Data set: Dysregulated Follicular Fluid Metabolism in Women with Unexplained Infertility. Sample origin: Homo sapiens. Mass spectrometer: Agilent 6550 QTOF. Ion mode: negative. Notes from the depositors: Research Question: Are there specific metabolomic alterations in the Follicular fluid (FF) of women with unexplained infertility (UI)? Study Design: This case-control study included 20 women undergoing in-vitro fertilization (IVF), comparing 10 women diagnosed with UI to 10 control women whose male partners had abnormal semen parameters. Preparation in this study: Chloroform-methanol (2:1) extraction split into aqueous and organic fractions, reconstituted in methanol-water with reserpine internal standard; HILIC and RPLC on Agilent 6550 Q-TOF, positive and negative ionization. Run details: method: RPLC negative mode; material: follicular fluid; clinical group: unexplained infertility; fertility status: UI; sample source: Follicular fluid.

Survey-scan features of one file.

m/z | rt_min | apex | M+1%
197.8040 | 10.29 | 1.3e5 | -
195.8070 | 10.29 | 1.1e5 | -
199.8008 | 10.29 | 5.9e4 | -
425.3913 | 10.29 | 2.8e4 | 29
589.4386 | 10.29 | 2.5e4 | 39
545.4131 | 10.29 | 2.1e4 | 37
609.4643 | 10.29 | 1.8e4 | 38
201.7976 | 10.29 | 1.2e4 | -
563.4210 | 10.29 | 1.2e4 | 41
437.3906 | 10.29 | 9.6e3 | -
669.5208 | 10.29 | 9.2e3 | -
453.3864 | 10.29 | 9.0e3 | 40
557.3895 | 10.29 | 6.9e3 | -
543.3973 | 10.29 | 6.7e3 | 39
469.3364 | 10.29 | 6.6e3 | -
605.4328 | 10.29 | 6.3e3 | -
593.4722 | 10.33 | 4.6e5 | 40
473.2769 | 10.33 | 3.9e5 | 27
567.4557 | 10.33 | 1.0e5 | -
591.4549 | 10.33 | 9.5e4 | 35
547.4291 | 10.33 | 3.8e4 | 35
565.4395 | 10.33 | 3.8e4 | 32
501.3877 | 10.33 | 2.9e4 | 32
615.4517 | 10.33 | 1.7e4 | 36
485.2762 | 10.33 | 1.0e4 | 34
489.2698 | 10.33 | 9.0e3 | 31
193.8112 | 10.33 | 6.0e3 | -
542.4399 | 10.33 | 5.9e3 | -
595.4876 | 10.39 | 1.2e6 | 38
617.4675 | 10.39 | 4.2e4 | 35
503.4032 | 10.39 | 3.5e4 | 31
571.4292 | 10.39 | 2.2e4 | 34
419.2504 | 10.39 | 1.3e4 | 24
435.3753 | 10.39 | 1.0e4 | 28
439.4078 | 10.39 | 9.1e3 | -
631.4600 | 10.39 | 9.0e3 | 42
605.4659 | 10.39 | 6.0e3 | 55
621.4762 | 10.39 | 5.9e3 | -
573.4453 | 10.45 | 1.3e5 | 36
523.4282 | 10.45 | 4.7e4 | 30
555.4534 | 10.45 | 3.1e4 | -
623.4823 | 10.45 | 1.6e4 | 38
585.4204 | 10.45 | 8.1e3 | 42
479.4016 | 10.45 | 6.7e3 | -
575.4610 | 10.50 | 3.1e5 | 36
549.4456 | 10.50 | 1.8e5 | 32
569.4707 | 10.50 | 1.0e5 | 33
160.8383 | 10.50 | 4.2e4 | -
162.8353 | 10.50 | 4.1e4 | -
525.4432 | 10.50 | 2.2e4 | 31
505.4174 | 10.50 | 1.6e4 | 35
625.4953 | 10.50 | 1.5e4 | 38
164.8323 | 10.50 | 1.3e4 | -
611.4346 | 10.50 | 9.7e3 | 42
605.3983 | 10.50 | 7.1e3 | -
599.4569 | 10.50 | 6.1e3 | -
577.4760 | 10.57 | 2.5e5 | 33
551.4608 | 10.57 | 2.1e5 | 33
529.4183 | 10.57 | 2.2e4 | -
896.5746 | 10.57 | 1.3e4 | 50
587.4282 | 10.57 | 8.8e3 | -
661.4701 | 10.57 | 7.0e3 | -
531.4336 | 10.64 | 2.8e4 | 35
583.4845 | 10.64 | 1.6e4 | 39
707.4801 | 10.64 | 1.4e4 | 36
633.4980 | 10.64 | 1.2e4 | -
717.5082 | 10.64 | 1.0e4 | 45
607.4814 | 10.64 | 8.9e3 | 45
619.4667 | 10.64 | 8.8e3 | 39
590.2072 | 10.64 | 8.6e3 | -
592.2043 | 10.64 | 8.5e3 | -
669.4744 | 10.64 | 6.8e3 | 46
609.5004 | 10.69 | 4.2e4 | 36
734.5285 | 10.69 | 2.5e4 | -
645.4770 | 10.69 | 2.1e4 | 39
533.4489 | 10.69 | 1.8e4 | 33
557.4502 | 10.75 | 2.1e5 | 36
559.4650 | 10.75 | 1.5e5 | 33
709.4959 | 10.75 | 8.4e4 | 37
719.5231 | 10.75 | 7.4e4 | -
659.5031 | 10.75 | 2.7e4 | 38
635.5150 | 10.75 | 2.3e4 | 41
671.4900 | 10.75 | 1.4e4 | 46
735.5135 | 10.81 | 2.1e5 | 42
611.5172 | 10.81 | 1.2e5 | 34
571.4890 | 10.81 | 9.8e4 | -
647.4921 | 10.81 | 6.5e4 | 40
685.5196 | 10.81 | 4.5e4 | 40
637.5306 | 10.81 | 2.9e4 | 40
673.5080 | 10.81 | 2.4e4 | 46
574.4815 | 10.81 | 2.2e4 | -
535.4640 | 10.81 | 1.4e4 | 38
761.5273 | 10.81 | 7.2e3 | -
951.5627 | 10.81 | 6.6e3 | -
737.5259 | 10.89 | 3.2e5 | 47
762.4992 | 10.89 | 7.1e4 | 53
687.5349 | 10.89 | 6.0e4 | 41
561.4790 | 10.89 | 5.6e4 | 34
714.4984 | 10.89 | 2.7e4 | 45
733.5375 | 10.89 | 2.3e4 | -
537.4800 | 10.89 | 1.9e4 | 39
563.4937 | 10.89 | 1.1e4 | 30
555.3762 | 10.89 | 9.9e3 | 42
769.5093 | 10.94 | 1.5e5 | 47
723.5124 | 10.94 | 1.0e5 | 50
764.5142 | 10.94 | 4.7e4 | 45
772.5187 | 10.94 | 4.1e4 | 64
763.5364 | 10.94 | 2.1e4 | -
773.5674 | 10.94 | 2.0e4 | -
698.5030 | 10.94 | 1.7e4 | 46
788.5132 | 10.94 | 7.8e3 | -
814.5108 | 10.94 | 7.8e3 | -
746.5144 | 10.99 | 2.3e5 | -
749.5313 | 10.99 | 1.3e5 | -
722.5064 | 10.99 | 1.2e5 | -
599.5205 | 10.99 | 7.6e4 | 39
800.5316 | 10.99 | 1.3e4 | 47
755.5258 | 10.99 | 1.3e4 | 46
824.5350 | 10.99 | 1.2e4 | 49
505.3288 | 10.99 | 9.2e3 | -
677.4966 | 10.99 | 7.8e3 | 49
842.6154 | 10.99 | 6.6e3 | 56
757.5439 | 10.99 | 6.2e3 | 45
721.5080 | 11.05 | 9.2e4 | -
465.2982 | 11.05 | 6.3e4 | 32
729.5137 | 11.05 | 4.1e4 | 47
818.6140 | 11.05 | 2.4e4 | 51
753.5177 | 11.05 | 1.8e4 | 50
653.4823 | 11.05 | 1.0e4 | 42
479.3473 | 11.05 | 9.8e3 | -
766.5300 | 11.10 | 1.8e5 | 43
750.5345 | 11.10 | 1.6e5 | 43
742.5298 | 11.10 | 8.0e4 | 41
790.5279 | 11.10 | 5.4e4 | 45
774.5334 | 11.10 | 3.4e4 | 47
726.5324 | 11.10 | 3.1e4 | 44
844.6314 | 11.10 | 2.8e4 | 48
840.5219 | 11.10 | 2.6e4 | 52
731.5225 | 11.10 | 2.5e4 | 40
716.5128 | 11.10 | 1.7e4 | -
680.5637 | 11.10 | 1.6e4 | 47
509.3240 | 11.10 | 1.4e4 | 34
629.4820 | 11.10 | 1.2e4 | 38
627.5502 | 11.10 | 1.1e4 | -
705.5117 | 11.10 | 1.1e4 | 47
700.5175 | 11.10 | 1.0e4 | 56
493.3299 | 11.10 | 8.6e3 | 36
493.3641 | 11.10 | 8.0e3 | 38
826.5510 | 11.17 | 2.1e5 | 46
816.5222 | 11.17 | 1.1e5 | 44
682.5803 | 11.17 | 5.0e4 | 42
850.5497 | 11.17 | 4.8e4 | 51
776.5434 | 11.17 | 2.9e4 | 41
728.5443 | 11.17 | 1.1e4 | -
656.5649 | 11.17 | 1.0e4 | -
700.5913 | 11.17 | 6.4e3 | 52
846.6436 | 11.23 | 3.7e4 | -
684.5920 | 11.23 | 3.1e4 | -
778.5538 | 11.23 | 2.3e4 | 51
807.4948 | 11.23 | 1.5e4 | 58
848.6430 | 11.23 | 1.4e4 | -
686.5953 | 11.23 | 1.0e4 | -
769.6109 | 11.23 | 6.8e3 | 45
718.5268 | 11.23 | 6.2e3 | -
857.5093 | 11.28 | 2.6e5 | 43
802.5512 | 11.28 | 2.4e5 | 43
833.5092 | 11.28 | 1.4e5 | 45
792.5244 | 11.28 | 1.3e5 | 43
859.5215 | 11.28 | 1.0e5 | 39
883.5230 | 11.28 | 6.1e4 | 47
852.5635 | 11.28 | 4.0e4 | 45
881.5075 | 11.28 | 1.2e4 | 58
809.5123 | 11.28 | 9.7e3 | -
811.5425 | 11.28 | 6.1e3 | -
835.5239 | 11.36 | 1.3e5 | 43
842.5316 | 11.36 | 2.9e4 | 50
871.5279 | 11.36 | 1.6e4 | 47
838.5752 | 11.36 | 1.1e4 | 51
702.5338 | 11.36 | 6.3e3 | 41
885.5402 | 11.43 | 1.5e6 | 49
861.5401 | 11.43 | 2.8e5 | 45
828.5646 | 11.43 | 1.5e5 | 43
818.5317 | 11.43 | 9.7e4 | 40
834.6989 | 11.43 | 4.1e4 | 56
909.5381 | 11.43 | 2.3e4 | 51
836.7089 | 11.50 | 3.5e4 | 45
911.5518 | 11.50 | 2.3e4 | 48
838.7194 | 11.50 | 1.4e4 | 47
812.5643 | 11.50 | 1.1e4 | 50
810.6969 | 11.50 | 9.6e3 | 60
804.5647 | 11.57 | 1.5e5 | 38
794.5328 | 11.57 | 9.9e4 | 40
913.5657 | 11.57 | 1.3e4 | 48
776.5849 | 11.57 | 6.6e3 | 43
864.7380 | 11.57 | 6.1e3 | -
854.5812 | 11.65 | 1.5e5 | 48
844.5515 | 11.65 | 8.7e4 | 49
944.8059 | 11.65 | 3.9e4 | 58
878.5793 | 11.65 | 1.9e4 | 48
918.7904 | 11.65 | 1.8e4 | 62
920.8018 | 11.65 | 1.8e4 | 58
942.7927 | 11.65 | 1.4e4 | 64
868.5505 | 11.65 | 1.2e4 | 65
765.5553 | 11.65 | 8.8e3 | -
830.5813 | 11.70 | 2.3e5 | 46
820.5508 | 11.70 | 1.2e5 | 46
946.8185 | 11.70 | 3.6e4 | -
880.5931 | 11.70 | 1.6e4 | 49
948.8274 | 11.70 | 1.6e4 | 54
770.5559 | 11.70 | 1.3e4 | 43
932.8065 | 11.70 | 8.6e3 | -
840.5920 | 11.70 | 8.3e3 | 48
968.8072 | 11.70 | 8.0e3 | 66
801.5980 | 11.70 | 6.3e3 | -
856.5965 | 11.79 | 1.1e5 | 48
846.5630 | 11.79 | 7.3e4 | -
882.6063 | 11.79 | 1.0e4 | 50
824.5649 | 11.85 | 1.5e4 | 39
855.6471 | 11.99 | 5.8e4 | -
829.6309 | 11.99 | 3.7e4 | -
803.6116 | 11.99 | 1.7e4 | -
793.5822 | 11.99 | 1.6e4 | 55
845.6216 | 12.07 | 6.2e4 | 47
819.6024 | 12.07 | 3.6e4 | 56
807.5991 | 12.20 | 7.9e3 | 50
976.7256 | 12.20 | 6.5e3 | 56
817.6280 | 12.20 | 6.5e3 | 56
986.7449 | 12.26 | 4.8e4 | 62
960.7297 | 12.26 | 4.4e4 | 56
833.6208 | 12.26 | 2.6e4 | 47
843.6458 | 12.26 | 1.8e4 | 52
984.7287 | 12.26 | 1.6e4 | 73
936.7287 | 12.26 | 8.5e3 | 54
857.6641 | 12.35 | 1.7e5 | 49
988.7595 | 12.35 | 5.5e4 | 56
671.2570 | 12.35 | 1.1e4 | 34
938.7426 | 12.35 | 6.1e3 | 56
831.6470 | 12.41 | 6.9e4 | 46
797.6412 | 12.41 | 1.9e4 | 51
964.7589 | 12.41 | 1.3e4 | 55
847.6357 | 12.50 | 2.5e5 | 48
821.6181 | 12.50 | 9.9e4 | 46
771.6252 | 12.50 | 1.1e4 | 48
845.6524 | 12.57 | 3.8e4 | -
571.4889 | 12.65 | 3.3e4 | 37
785.6419 | 12.65 | 6.5e3 | 44
849.6463 | 12.73 | 2.1e5 | 45
859.6781 | 12.73 | 9.0e4 | 45
835.6342 | 12.73 | 6.5e4 | 45
599.5197 | 12.73 | 3.1e4 | 36
905.5891 | 12.73 | 8.0e3 | 50
799.6563 | 12.80 | 1.4e4 | 46
863.6574 | 12.88 | 9.8e3 | 51
907.6007 | 12.95 | 1.4e4 | 49
766.5283 | 13.79 | 6.7e3 | -
742.5282 | 14.09 | 6.4e3 | 47
817.5236 | 14.48 | 1.9e4 | -
852.5621 | 14.48 | 6.7e3 | -
829.5659 | 14.64 | 9.2e3 | -
795.5316 | 14.71 | 1.7e4 | -
845.5543 | 14.71 | 1.6e4 | -
842.5301 | 14.71 | 1.3e4 | 48
841.5231 | 14.79 | 6.1e3 | -
816.5206 | 14.87 | 4.0e4 | -
802.5479 | 14.87 | 2.8e4 | 45
828.5616 | 14.87 | 2.0e4 | -
794.5304 | 15.02 | 4.3e4 | -
818.5310 | 15.02 | 4.2e4 | 44
844.5495 | 15.02 | 3.1e4 | -
830.5771 | 15.02 | 2.1e4 | 46
821.5529 | 15.02 | 2.0e4 | -
826.5481 | 15.02 | 2.0e4 | 51
854.5719 | 15.02 | 1.6e4 | 51
796.5356 | 15.02 | 1.4e4 | -
792.5213 | 15.18 | 5.2e4 | -
846.5600 | 15.18 | 2.5e4 | 50
856.5895 | 15.18 | 9.2e3 | 56
804.5612 | 15.25 | 1.6e4 | 43
840.5197 | 15.33 | 1.1e4 | -
850.4810 | 15.33 | 6.7e3 | 53
793.5244 | 15.41 | 2.3e4 | -
848.5681 | 15.41 | 8.9e3 | -
832.5875 | 15.41 | 6.3e3 | -
820.5477 | 15.49 | 4.5e4 | -
822.5556 | 15.49 | 2.0e4 | 42
878.5033 | 15.49 | 7.6e3 | -
354.9920 | 15.56 | 6.4e3 | -
166.8309 | 15.88 | 1.1e4 | -
282.9773 | 15.95 | 6.2e3 | -
130.8855 | 16.28 | 6.0e3 | -
158.8427 | 16.36 | 6.8e3 | -
144.8661 | 16.44 | 2.2e4 | -
146.8630 | 16.44 | 2.0e4 | -
148.8596 | 16.44 | 7.7e3 | -
160.8381 | 16.53 | 1.2e5 | 4
164.8330 | 16.53 | 3.9e4 | -
845.6194 | 16.53 | 1.1e4 | 55
164.9230 | 16.53 | 6.2e3 | -
822.6179 | 16.53 | 6.1e3 | -
392.9911 | 16.61 | 7.5e3 | -
282.9839 | 16.61 | 6.3e3 | -
304.9856 | 16.69 | 1.5e4 | -
316.9851 | 16.69 | 1.2e4 | -
857.6550 | 16.69 | 1.1e4 | 50
248.9895 | 16.69 | 1.1e4 | -
236.9883 | 16.69 | 1.1e4 | -
354.9879 | 16.69 | 1.1e4 | -
386.9935 | 16.69 | 1.0e4 | -
268.9905 | 16.69 | 1.0e4 | -
302.9853 | 16.69 | 8.8e3 | -
272.9919 | 16.69 | 8.8e3 | -
226.9909 | 16.69 | 8.5e3 | -
232.9798 | 16.69 | 8.5e3 | -
464.9964 | 16.69 | 8.1e3 | -
404.9956 | 16.69 | 7.9e3 | -
494.9985 | 16.69 | 7.7e3 | -
428.9931 | 16.69 | 7.7e3 | -
569.0010 | 16.69 | 7.5e3 | -
314.9879 | 16.69 | 7.4e3 | -
636.9985 | 16.69 | 7.4e3 | -
524.9965 | 16.69 | 7.3e3 | -
502.9960 | 16.69 | 7.3e3 | -
508.9960 | 16.69 | 7.1e3 | -
619.0026 | 16.69 | 6.9e3 | -
601.0027 | 16.69 | 6.9e3 | -
669.0016 | 16.69 | 6.8e3 | -
526.9986 | 16.69 | 6.7e3 | -
545.0009 | 16.69 | 6.7e3 | -
631.0019 | 16.69 | 6.7e3 | -
534.9978 | 16.69 | 6.6e3 | -
633.0039 | 16.69 | 6.6e3 | -
190.9903 | 16.69 | 6.5e3 | -
647.0043 | 16.69 | 6.3e3 | -
542.9979 | 16.69 | 6.3e3 | -
651.0043 | 16.69 | 6.2e3 | -
617.0005 | 16.69 | 6.2e3 | -
598.9998 | 16.69 | 6.2e3 | -
571.0008 | 16.69 | 6.1e3 | -
584.9997 | 16.69 | 6.1e3 | -
560.9996 | 16.69 | 6.0e3 | -
645.0034 | 16.69 | 6.0e3 | -
579.0012 | 16.69 | 6.0e3 | -
575.0008 | 16.69 | 5.9e3 | -
140.9920 | 16.69 | 5.9e3 | -
320.9874 | 16.69 | 5.9e3 | -
665.0048 | 16.69 | 5.8e3 | -
473.2750 | 16.76 | 6.8e4 | 25
311.1627 | 16.76 | 5.0e4 | -
325.1782 | 16.76 | 4.4e4 | -
242.9821 | 16.76 | 3.7e4 | -
180.9855 | 16.76 | 3.3e4 | -
192.9851 | 16.76 | 2.9e4 | -
265.1424 | 16.76 | 2.9e4 | -
254.9823 | 16.76 | 2.8e4 | -
204.9853 | 16.76 | 2.7e4 | -
266.9827 | 16.76 | 2.5e4 | -
369.1668 | 16.76 | 2.5e4 | -
218.9844 | 16.76 | 2.4e4 | -
339.1934 | 16.76 | 2.3e4 | -
230.9829 | 16.76 | 2.2e4 | -
216.9855 | 16.76 | 2.1e4 | -
292.9805 | 16.76 | 2.1e4 | -
130.9889 | 16.76 | 2.0e4 | -
280.9820 | 16.76 | 1.9e4 | -
116.9926 | 16.76 | 1.9e4 | -
286.9869 | 16.76 | 1.7e4 | -
297.1471 | 16.76 | 1.7e4 | -
324.9867 | 16.76 | 1.7e4 | -
367.1516 | 16.76 | 1.6e4 | -
336.9874 | 16.76 | 1.6e4 | -
358.9884 | 16.76 | 1.6e4 | -
356.9885 | 16.76 | 1.6e4 | -
228.9860 | 16.76 | 1.6e4 | -
418.9900 | 16.76 | 1.5e4 | -
368.9890 | 16.76 | 1.5e4 | -
308.9892 | 16.76 | 1.5e4 | -
220.9806 | 16.76 | 1.5e4 | -
340.9887 | 16.76 | 1.5e4 | -
322.9905 | 16.76 | 1.5e4 | -
342.9819 | 16.76 | 1.5e4 | -
318.9868 | 16.76 | 1.5e4 | -
374.9861 | 16.76 | 1.4e4 | -
298.9878 | 16.76 | 1.4e4 | -
300.9899 | 16.76 | 1.4e4 | -
380.9892 | 16.76 | 1.4e4 | -
390.9902 | 16.76 | 1.4e4 | -
170.9837 | 16.76 | 1.4e4 | -
372.9932 | 16.76 | 1.4e4 | -
422.9950 | 16.76 | 1.4e4 | -
326.9856 | 16.76 | 1.4e4 | -
440.9899 | 16.76 | 1.4e4 | -
278.9841 | 16.76 | 1.3e4 | -
306.9899 | 16.76 | 1.3e4 | -
400.9924 | 16.76 | 1.3e4 | -
293.1728 | 16.76 | 1.3e4 | -
244.9799 | 16.76 | 1.3e4 | -
232.9831 | 16.76 | 1.3e4 | -
276.9872 | 16.76 | 1.3e4 | -
196.9816 | 16.76 | 1.2e4 | -
302.9827 | 16.76 | 1.2e4 | -
